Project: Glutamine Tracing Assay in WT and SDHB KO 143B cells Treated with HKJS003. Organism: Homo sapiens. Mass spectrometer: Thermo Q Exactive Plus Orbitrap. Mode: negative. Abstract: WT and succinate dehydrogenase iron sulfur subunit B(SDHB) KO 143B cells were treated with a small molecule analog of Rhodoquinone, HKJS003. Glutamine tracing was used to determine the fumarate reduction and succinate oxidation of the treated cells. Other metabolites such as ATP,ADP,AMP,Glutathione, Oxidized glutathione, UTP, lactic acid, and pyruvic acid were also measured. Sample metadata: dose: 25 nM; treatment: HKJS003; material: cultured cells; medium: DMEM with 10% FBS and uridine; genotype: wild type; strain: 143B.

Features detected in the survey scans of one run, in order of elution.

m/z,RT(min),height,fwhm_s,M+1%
217.073,9.47,6.9e4,27,-
144.019,9.47,6.8e4,6,-
174.041,9.47,6.8e4,17,-
170.996,9.47,6.5e4,15,-
167.057,9.47,6.4e4,10,-
220.084,9.47,6.4e4,3,-
129.030,9.47,6.2e4,7,-
126.019,9.47,6.0e4,10,-
160.892,9.47,5.8e4,13,-
92.032,9.47,5.6e4,6,-
96.044,9.47,5.6e4,23,-
101.034,9.47,5.5e4,35,-
231.100,9.47,5.2e4,6,-
178.902,9.49,9.3e4,22,-
273.884,9.49,8.6e4,19,-
88.003,9.52,7.7e4,22,-
150.001,9.52,7.1e4,7,-
80.010,9.52,6.6e4,32,-
103.003,9.52,5.5e4,6,-
186.157,9.52,5.4e4,12,-
133.065,9.54,8.1e4,39,-
99.044,9.54,6.6e4,20,-
116.079,9.54,6.6e4,27,-
236.988,9.54,2.0e5,7,-
241.001,9.54,1.5e5,7,-
318.979,9.56,1.4e5,6,-
87.019,9.56,6.6e4,7,-
320.986,9.56,5.3e4,6,-
236.953,9.59,2.8e5,10,-
115.920,9.59,1.8e5,12,-
133.017,9.59,1.7e5,10,-
260.026,9.59,1.2e5,17,-
100.932,9.59,1.2e5,12,-
314.966,9.59,1.2e5,6,-
182.963,9.59,9.9e4,78,-
235.950,9.59,9.0e4,12,-
191.019,9.59,8.9e4,6,-
234.946,9.59,5.9e4,12,-
288.132,9.59,5.3e4,9,-
258.985,9.59,5.1e4,7,-
341.019,9.59,9.5e4,16,-
335.962,9.59,8.6e4,10,17
328.938,9.59,6.7e4,9,-
133.008,9.61,2.8e5,10,-
117.020,9.61,2.0e5,9,-
243.042,9.61,1.8e5,12,5
223.056,9.61,1.6e5,13,-
185.046,9.61,1.0e5,16,-
277.978,9.61,9.7e4,9,-
188.094,9.61,9.1e4,22,-
133.006,9.61,9.0e4,10,-
313.006,9.61,7.8e4,9,14
147.055,9.61,7.5e4,25,-
189.041,9.61,7.5e4,12,-
84.019,9.61,7.2e4,7,-
180.077,9.61,7.2e4,7,-
231.089,9.61,5.4e4,13,-
333.955,9.61,5.2e4,4,-
378.982,9.62,5.3e4,16,-
279.035,9.64,3.0e5,9,-
432.985,9.64,2.3e5,7,17
74.999,9.64,1.9e5,9,-
90.027,9.64,1.8e5,12,-
205.073,9.64,1.3e5,19,-
143.035,9.64,1.1e5,7,-
177.041,9.64,9.7e4,10,-
172.051,9.64,9.5e4,43,-
149.035,9.64,9.4e4,12,-
281.042,9.64,8.8e4,9,-
134.027,9.64,8.1e4,7,-
277.028,9.64,7.8e4,7,-
155.071,9.64,7.6e4,10,-
187.073,9.64,7.5e4,7,-
173.118,9.64,7.4e4,74,-
111.044,9.64,7.1e4,20,-
164.115,9.64,6.6e4,7,-
201.089,9.64,6.4e4,14,-
252.973,9.64,6.2e4,9,-
278.039,9.64,6.2e4,10,-
256.987,9.64,5.9e4,7,-
323.983,9.64,5.9e4,10,-
295.989,9.64,7.3e4,15,-
358.948,9.66,2.2e5,17,-
222.057,9.66,1.6e5,13,-
159.030,9.66,1.5e5,17,-
89.013,9.66,1.2e5,26,-
73.019,9.66,1.1e5,10,-
278.032,9.66,1.1e5,8,-
176.057,9.66,8.8e4,16,-
234.985,9.66,8.2e4,16,-
190.062,9.66,7.5e4,6,-
234.100,9.66,6.5e4,6,-
322.986,9.66,1.2e5,13,-
275.022,9.68,1.9e5,7,12
117.020,9.68,1.8e5,7,-
232.990,9.68,1.7e5,14,-
72.992,9.68,1.7e5,17,-
199.062,9.68,1.4e5,23,-
158.035,9.68,1.3e5,16,-
283.049,9.68,1.1e5,7,-
104.024,9.68,1.0e5,12,-
182.047,9.68,9.2e4,20,-
215.094,9.68,7.9e4,20,-
141.030,9.68,7.8e4,10,-
429.021,9.68,7.6e4,10,-
282.045,9.68,7.3e4,10,-
207.088,9.68,6.6e4,6,-
280.037,9.68,6.5e4,20,-
229.073,9.68,6.1e4,7,-
274.026,9.68,5.5e4,7,-
242.068,9.68,5.3e4,6,-
112.998,9.68,5.2e4,6,-
472.934,9.69,6.8e4,13,35
94.003,9.71,2.3e5,14,-
165.077,9.71,1.4e5,22,-
176.046,9.71,1.3e5,14,-
76.003,9.71,1.2e5,7,-
142.040,9.71,1.2e5,25,-
123.030,9.71,1.0e5,12,-
374.957,9.71,9.8e4,13,-
118.004,9.71,9.7e4,7,-
324.981,9.71,8.3e4,12,-
260.125,9.71,7.8e4,16,-
326.935,9.71,7.8e4,12,-
155.045,9.71,7.6e4,6,-
87.019,9.71,6.9e4,14,-
242.991,9.71,6.0e4,6,-
130.050,9.71,5.8e4,9,-
270.915,9.71,5.7e4,13,-
288.950,9.71,5.2e4,9,-
269.916,9.73,2.3e5,13,-
266.968,9.73,2.3e5,10,-
150.979,9.73,1.2e5,12,-
165.019,9.73,7.1e4,13,-
390.901,9.73,6.0e4,6,-
93.000,9.73,5.7e4,7,-
321.064,9.73,5.5e4,14,-
412.883,9.74,1.5e5,14,-
509.199,9.74,1.3e5,13,27
266.922,9.74,1.0e5,11,-
512.823,9.74,6.7e4,14,-
481.168,9.76,2.5e5,13,29
225.061,9.76,2.0e5,12,-
357.000,9.76,1.9e5,14,-
182.996,9.76,1.8e5,32,-
277.034,9.76,1.7e5,10,-
198.917,9.76,1.5e5,20,-
299.015,9.76,1.1e5,11,-
98.973,9.76,1.1e5,20,-
246.968,9.76,1.0e5,11,-
356.862,9.76,9.6e4,17,-
412.870,9.76,9.3e4,14,-
454.839,9.76,8.1e4,16,-
414.846,9.76,7.5e4,16,-
148.062,9.76,7.3e4,9,-
140.034,9.76,6.6e4,6,-
219.007,9.76,5.6e4,7,-
238.085,9.76,5.4e4,9,-
232.902,9.76,5.2e4,13,-
495.183,9.76,2.1e5,12,24
434.865,9.76,8.2e4,17,-
336.888,9.78,1.2e5,19,-
467.152,9.78,8.6e4,10,-
308.058,9.78,5.2e4,64,-
98.966,9.78,5.1e4,13,-
437.178,9.78,1.3e5,24,-
194.900,9.80,3.3e5,23,-
198.893,9.80,1.9e5,23,-
278.982,9.80,1.5e5,9,-
179.884,9.80,1.5e5,23,-
158.925,9.80,9.6e4,20,-
176.889,9.80,8.3e4,12,-
395.130,9.80,6.4e4,20,-
141.055,9.80,6.1e4,6,-
255.913,9.80,5.8e4,4,-
127.039,9.80,5.7e4,22,-
532.844,9.80,5.1e4,14,-
314.881,9.81,1.3e5,17,-
289.033,9.83,3.2e5,12,5
423.162,9.83,2.0e5,16,-
133.991,9.83,1.4e5,77,-
170.996,9.83,9.3e4,78,-
118.050,9.83,8.3e4,25,-
155.071,9.83,7.4e4,12,-
152.059,9.83,6.3e4,13,-
236.096,9.83,5.4e4,29,-
409.146,9.83,1.9e5,20,29
354.839,9.85,1.2e5,20,12
274.141,9.85,8.5e4,12,-
164.115,9.85,7.5e4,6,-
83.013,9.85,6.2e4,23,-
140.071,9.85,5.5e4,9,-
111.008,9.85,5.3e4,6,-
152.985,9.88,9.2e4,26,-
142.050,9.88,8.5e4,57,-
296.821,9.90,3.1e5,23,29
508.980,9.90,1.9e5,15,-
426.023,9.90,1.7e5,13,-
263.476,9.90,1.7e5,16,30
136.990,9.90,1.4e5,55,-
